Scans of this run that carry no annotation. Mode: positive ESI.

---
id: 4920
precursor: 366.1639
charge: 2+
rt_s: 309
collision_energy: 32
mz: [72.0808,433.2043,154.0499,335.1694,84.0444,110.0722,156.0768,186.1236,102.0550,392.6846,235.1073,442.2157,127.0869,112.0870,70.0652,354.8340,207.1123,542.2593,130.0514,239.1537,335.6738,355.1711,148.0625,416.1874,415.1975,271.1303,181.1360,141.1039]
int: [999,651,594,578,504,449,397,368,366,314,297,291,223,209,201,200,183,183,157,157,150,147,144,132,130,126,120,117]

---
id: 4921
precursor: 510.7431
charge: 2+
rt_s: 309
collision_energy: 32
mz: [510.7437,645.3470,462.2171,499.5883,439.2131,84.0445,110.0715,129.1024,84.0808,87.0553,501.7405,714.3676,396.6687,499.9150,453.2117,88.0394,460.2797,467.2315,164.0816,505.5881,132.0768,462.7186,405.6725,493.9189,101.0709,430.2062,495.7346,136.0877]
int: [999,183,161,137,130,115,112,110,101,80,76,74,72,69,65,62,56,55,55,53,53,50,48,46,43,43,39,39]

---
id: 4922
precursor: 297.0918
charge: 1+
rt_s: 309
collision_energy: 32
mz: [283.0306,281.0512,265.0202,266.9939,73.0469,225.0428,285.0488,91.0578,195.0618,229.1062,248.9908,209.0772,251.0121,107.0083,62.9822,257.1035,265.0811,110.0733,207.0309]
int: [999,846,377,351,263,165,102,94,72,65,60,36,36,36,35,32,32,27,23]

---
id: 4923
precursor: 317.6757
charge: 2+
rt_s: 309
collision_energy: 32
mz: [317.6761,130.0502,294.6743,110.0715,156.0766,203.6280,84.0445,350.2346,295.1739,245.1449,308.6707,153.0414,268.1486,226.6305,85.0282,204.1288,285.6664,291.1511,185.0947,299.2000,286.1619,279.1764,309.1682,86.0594,505.2995,332.2169,254.1565,271.6700]
int: [999,377,312,251,196,169,140,135,103,97,88,84,78,70,61,57,54,54,48,44,42,38,36,36,35,35,34,33]

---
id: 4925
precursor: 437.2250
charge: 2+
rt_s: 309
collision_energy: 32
mz: [393.2146,415.2301,336.6745,393.7189,287.1779,415.7340,84.0443,185.0913,70.0653,222.6564,337.1787,110.0718,86.0960,213.0884,230.6344,358.6886,166.1135,112.0865,115.0854,556.3198,102.0553,128.0701,175.1194,384.7050,216.1270,84.0804,70.3019,356.1474]
int: [999,530,451,291,248,206,162,145,133,126,109,104,102,91,81,79,76,72,70,70,69,67,59,56,51,48,46,46]

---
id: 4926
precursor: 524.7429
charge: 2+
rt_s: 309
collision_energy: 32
mz: [524.7424,110.0714,84.0810,129.1024,84.0444,509.7361,518.5891,518.9240,86.0966,136.0752,160.0346,996.4810,1026.5187,88.0398,133.0610,156.0760,515.7324,510.2395,105.0663,101.0708,718.3519,831.4277,519.2623,512.5820,611.2877,622.3325,216.0991,147.0768]
int: [999,206,153,128,100,94,88,87,86,70,61,61,47,46,46,45,41,40,39,33,32,32,31,31,29,28,27,27]

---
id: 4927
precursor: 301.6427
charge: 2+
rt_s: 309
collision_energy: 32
mz: [304.1633,85.0285,84.0445,154.0504,413.2137,235.1084,72.0809,158.1190,283.0505,70.0654,102.0551,207.1137,225.1146,274.6292,260.6299,287.1356,286.1516,123.0810,305.1649,108.0451,112.0876,175.1215,414.2156,403.2325,126.0570,285.0352,130.0512,148.0605]
int: [999,950,840,712,501,490,439,392,384,341,312,311,300,292,268,249,245,227,203,183,177,168,153,150,138,137,128,123]

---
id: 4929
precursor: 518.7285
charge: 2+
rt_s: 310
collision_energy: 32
mz: [86.0965,129.1025,110.0714,84.0809,643.2794,84.0445,225.0956,509.7221,116.0708,512.9274,468.2006,240.1397,756.3610,644.2803,453.1913,461.2121,347.1436,513.2528,685.3209,254.1264,201.1239,510.2200,267.1110,598.2931,611.7952,343.1651,101.0716,72.0813]
int: [999,850,750,496,445,321,227,198,195,170,170,167,152,129,119,116,115,112,109,104,94,93,92,90,89,83,82,82]

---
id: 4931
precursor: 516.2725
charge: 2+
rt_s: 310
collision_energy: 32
mz: [507.2677,129.1025,507.7668,332.1931,102.0551,84.0444,140.0704,431.2620,261.1556,84.0808,147.1130,226.1191,86.0965,471.1723,259.0934,185.0912,212.1024,241.0822,184.1084,72.0809,544.3486,130.0861,101.0709,213.0866,470.1858,244.1295,584.2626,342.1292]
int: [999,626,483,430,382,359,277,251,246,242,225,201,198,197,184,178,173,172,170,170,155,148,141,136,118,118,115,111]

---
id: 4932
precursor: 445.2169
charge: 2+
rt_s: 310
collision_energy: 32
mz: [72.0808,129.1023,84.0448,84.0810,110.0715,445.2195,70.0295,130.0508,436.2256,302.7726,489.2693,240.1354,239.1514,101.0712,88.0397,226.1212,86.0959,173.0576,156.0779,87.0554,72.9271,147.1141,72.0328,68.8988,79.9186,67.0872]
int: [999,925,856,643,623,478,333,273,183,183,173,169,165,162,158,155,154,152,151,144,133,131,115,115,113,108]

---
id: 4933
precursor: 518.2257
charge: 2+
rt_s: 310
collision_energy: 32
mz: [129.1024,86.0965,110.0715,84.0808,643.2791,84.0441,509.7275,116.0703,508.7649,240.1347,512.9124,72.0810,347.1429,102.0551,201.1246,756.3565,254.1271,101.0708,225.0988,456.2473,685.3298,461.2066,675.8148,453.1945,395.6520,509.2610,468.6974,500.7191]
int: [999,950,791,523,504,383,292,260,228,192,185,148,147,142,137,125,124,124,117,115,103,102,101,98,96,94,93,90]

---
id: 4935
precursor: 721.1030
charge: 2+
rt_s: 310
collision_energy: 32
mz: [110.0713,129.1025,790.7437,858.7631,858.4226,912.4561,712.3463,791.0504,226.1166,138.0552,1209.5190,623.0953,155.0941,126.0552,597.6655,216.3861,242.1276,144.0661,593.7954,128.0086,217.7910]
int: [999,693,387,379,336,290,257,230,210,203,203,197,195,187,182,180,180,175,170,161,157]

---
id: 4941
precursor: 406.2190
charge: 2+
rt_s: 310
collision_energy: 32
mz: [201.1235,110.0714,86.0965,583.3201,406.2188,284.1717,229.1182,266.1621,141.1026,156.0764,183.1132,202.1272,584.3214,156.1025,437.2158,88.0393,129.1024,348.7056,251.1504,147.1133,468.2934,138.0916,84.0808,164.0827,409.2217,130.0864,159.0760,184.0953]
int: [999,405,336,252,165,122,110,77,75,71,70,63,62,61,54,51,51,50,45,44,39,35,33,32,32,31,31,29]

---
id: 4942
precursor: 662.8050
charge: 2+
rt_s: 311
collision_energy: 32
mz: [136.0758,147.0765,234.1085,662.8060,221.0923,130.0500,129.1023,102.0550,1091.4987,217.0814,350.1349,355.1610,975.4731,193.0970,148.0766,576.2934,101.0710,240.1342,704.3537,239.1507,119.0492,1178.5364,226.1192,199.0716,187.0712,653.7984,1092.5002,860.4528]
int: [999,494,464,402,296,296,160,134,131,129,113,107,104,98,97,92,91,90,84,83,81,72,72,63,62,60,59,58]

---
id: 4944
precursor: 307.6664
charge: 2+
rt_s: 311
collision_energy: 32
mz: [70.0652,386.1781,255.1087,272.1357,229.1555,88.0395,387.1840,358.1796,219.6083,369.1495,228.1251,86.0966,243.1541,341.1595,209.0979,71.0686,271.1533,254.1264,212.1141,136.6153,91.7296]
int: [999,683,200,191,128,112,100,89,66,48,42,40,38,37,34,26,26,26,25,22,21]

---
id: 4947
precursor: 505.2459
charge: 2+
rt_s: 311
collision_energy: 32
mz: [201.1234,110.0714,70.0652,643.7966,505.2530,86.0965,129.1022,84.0808,644.2986,88.0394,84.0445,156.1020,529.2640,253.0935,707.8439,141.1025,635.2866,498.5760,101.0707,586.7766,105.0662,498.9095,229.1188,147.0766,499.8965,130.0474,157.0988,467.2289]
int: [999,713,673,447,343,336,317,261,216,172,159,157,139,131,128,124,109,102,100,96,93,92,85,82,77,75,71,66]

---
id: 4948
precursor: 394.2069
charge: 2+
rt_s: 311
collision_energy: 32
mz: [201.1233,559.2943,86.0965,460.2284,229.1196,88.0390,202.1266,183.1126,560.2956,141.1025,110.0713,84.0807,129.1021,156.1016,84.0441,70.0652,120.0807,184.0983,201.0802,302.8043,72.0808,175.1178,201.1567,502.2713,141.0646,172.0739,100.0378,181.7772]
int: [999,415,290,131,101,93,85,83,83,82,69,63,60,58,54,51,49,45,44,36,34,28,27,26,25,25,24,24]

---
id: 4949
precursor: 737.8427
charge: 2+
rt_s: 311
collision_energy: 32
mz: [715.8514,716.3430,185.0923,716.8225,129.1021,110.0718,694.3602,691.3340,576.3134,213.0872,552.2950,609.8044,947.4721,819.4278,385.1378,477.2408,552.7938,355.1645,128.0710,610.3001,706.8290,244.1287,1218.5916,456.2098,240.1369,226.1196,216.0981,239.1492]
int: [999,633,206,160,92,91,80,76,73,71,56,52,47,43,41,39,38,38,37,33,32,24,24,23,23,23,22,21]

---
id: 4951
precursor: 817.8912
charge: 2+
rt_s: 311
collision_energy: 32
mz: [817.8808,185.1649,812.6310,129.1024,213.1609,130.0503,813.3803,805.8651,813.6370,1018.1043,136.0757,231.0985,806.3914,147.0763,310.1397,812.3526,792.3658,807.1320,759.8558,195.0842,975.7929,397.1367,813.8998,369.1449,957.1309,780.3641,140.0704,550.2465]
int: [999,561,269,252,239,218,205,203,200,187,184,182,179,179,152,144,142,141,135,130,128,123,118,115,112,112,109,104]

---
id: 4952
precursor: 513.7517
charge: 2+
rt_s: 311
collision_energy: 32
mz: [513.7509,86.0966,110.0715,129.1025,1004.5312,72.0808,84.0806,84.0441,201.1239,101.0710,1005.5170,185.1657,465.2181,102.0551,758.3533,302.7761,543.2652,504.7426,504.2479,140.0690,116.0707,240.1335,187.1438,185.0946,198.1333,503.7422,634.2305,147.0797]
int: [999,186,167,115,110,96,86,77,57,48,48,47,41,33,32,29,28,27,27,27,26,25,25,24,23,22,22,20]

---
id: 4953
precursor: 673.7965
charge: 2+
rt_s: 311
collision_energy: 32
mz: [673.7978,136.0758,221.0911,487.1456,147.0767,130.0500,110.0711,665.2921,355.1594,997.4462,256.0941,550.2603,129.1031,664.7786,101.0712,102.0545,882.4277,478.2760,499.2361,234.1088,119.0493,148.0759,193.0963,1183.5167,1014.4160,592.2654,415.1649,324.1709]
int: [999,380,76,70,66,63,54,45,44,43,43,40,40,37,37,37,37,36,36,35,34,33,31,27,25,24,23,23]

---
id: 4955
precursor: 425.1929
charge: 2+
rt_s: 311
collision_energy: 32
mz: [425.1921,84.0810,416.1863,86.0964,302.6264,416.6856,311.1332,110.0715,129.1030,367.6794,201.1244,302.1326,84.0441,245.1119,361.1469,130.0868,358.6711,244.6196,359.1716,147.1147,70.0653,311.6378,308.6190,368.1717,310.1122,303.6298,225.5212,266.1176]
int: [999,452,395,335,319,261,255,216,200,186,160,139,117,115,101,97,92,91,90,89,80,70,68,62,56,55,53,52]

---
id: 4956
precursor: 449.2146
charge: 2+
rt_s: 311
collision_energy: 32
mz: [110.0715,84.0810,70.0655,129.1026,86.0968,84.0447,136.0761,520.2583,105.0664,526.2720,201.1219,88.0396,525.9357,101.0710,562.9380,72.0815,74.1012,156.0746,174.3116,472.0552,83.6064,148.0777]
int: [999,985,910,711,659,565,561,366,336,333,320,317,310,300,292,284,230,229,220,211,205,196]

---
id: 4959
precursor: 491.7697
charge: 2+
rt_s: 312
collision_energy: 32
mz: [116.0706,129.1022,491.7693,84.0808,70.0653,867.4709,420.2411,86.0964,240.1337,434.2387,425.7278,229.1542,434.7404,868.4836,420.7430,186.0887,754.3986,569.2973,222.1238,195.1131,411.7279,152.1434,84.0442,117.0738,628.3390,425.2286,483.2565,416.7175]
int: [999,408,402,191,166,162,161,137,124,123,68,62,56,54,50,49,48,46,42,41,39,38,37,36,33,32,31,29]

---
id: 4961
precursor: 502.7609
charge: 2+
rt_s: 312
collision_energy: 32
mz: [502.7607,116.0707,129.1025,86.0966,445.2290,431.2324,70.0653,84.0809,861.4557,445.7313,110.0712,889.4497,84.0445,240.1363,431.7344,650.3251,494.2495,765.3829,665.3318,748.3659,436.2258,260.1953,222.1241,776.3667,187.1458,862.4565,138.0534,101.0708]
int: [999,344,294,193,166,149,143,128,87,72,66,58,56,47,44,44,32,32,29,28,28,28,27,27,26,25,23,22]

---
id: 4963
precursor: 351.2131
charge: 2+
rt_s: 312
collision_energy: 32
mz: [72.0809,261.1560,197.1285,129.1024,360.2243,86.0965,215.1394,459.2921,147.1129,84.0445,84.0807,230.1502,226.1194,244.1298,171.1493,209.0916,130.0867,324.1911,225.1247,102.0550,243.1401,296.1947,361.2240,120.0805,199.1454,129.0659,185.1644,198.1284]
int: [999,612,479,473,442,355,245,244,232,193,186,179,177,160,134,117,114,101,99,95,87,78,69,63,62,53,52,51]

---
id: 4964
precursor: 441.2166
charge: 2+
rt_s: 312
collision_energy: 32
mz: [441.2166,129.1023,70.0652,120.0810,84.0808,231.1129,312.1664,110.0715,235.1193,389.2131,207.1240,204.1346,432.7043,493.2182,263.6404,266.1383,526.2772,166.0612,195.0852,465.2264,84.0445,240.1352,186.0914,312.6666,678.3007,303.6555,187.1090,531.2664]
int: [999,441,422,320,311,308,239,236,200,147,141,135,93,85,82,76,73,72,70,68,67,65,62,59,56,53,52,43]

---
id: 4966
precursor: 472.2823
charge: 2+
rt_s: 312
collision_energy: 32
mz: [86.0965,84.0809,129.1023,110.0716,70.0653,84.0446,185.1652,69.0700,130.0868,72.0809,101.0715,731.4030,187.1443,216.0979,87.1000,105.0658,147.1131,197.1289,147.0765,213.1603,462.7266,169.1338,143.1187,221.1041,130.0507,226.1178,249.0966,102.0548]
int: [999,453,411,357,352,224,200,94,92,90,83,82,81,78,75,72,68,67,66,66,65,62,60,50,49,49,49,47]

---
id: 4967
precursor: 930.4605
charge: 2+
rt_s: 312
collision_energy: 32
mz: [930.4549,766.8585,1532.6718,921.9452,767.3457,187.1443,215.1390,197.1290,921.4520,1533.6669,129.1023,866.4174,758.3424,693.2899,757.8624,702.8187,791.3934,142.1225,694.2928,261.1540,332.1946,310.2112,693.8060,1201.5311,1435.6262,1404.6346,834.4148,823.4018]
int: [999,88,64,42,40,40,40,37,30,29,22,21,19,17,16,15,15,15,14,13,13,13,12,11,11,10,10,10]

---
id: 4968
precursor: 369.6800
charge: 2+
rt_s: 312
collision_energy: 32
mz: [347.6835,291.1423,136.0869,110.0720,95.0605,164.0824,161.1329,348.1860,84.0447,147.1185,70.0652,291.6464,135.1182,84.0806,288.2075,86.0964,302.8100,361.1785,531.2873,101.2790,118.8658]
int: [999,679,632,328,304,221,213,206,202,166,166,156,154,151,146,142,139,130,104,88,82]

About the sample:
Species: Homo sapiens
Acquired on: Thermo Q Exactive HF-X Orbitrap
Sample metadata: material: seminal plasma; birth outcome: Not-live birth; clinical group: normal semen quality; seminal quality: NSQ; chromatography: Reversed phase; Acquity UPLC HSS T3 C18 (100 x 2.1mm, 1.8um)
Study: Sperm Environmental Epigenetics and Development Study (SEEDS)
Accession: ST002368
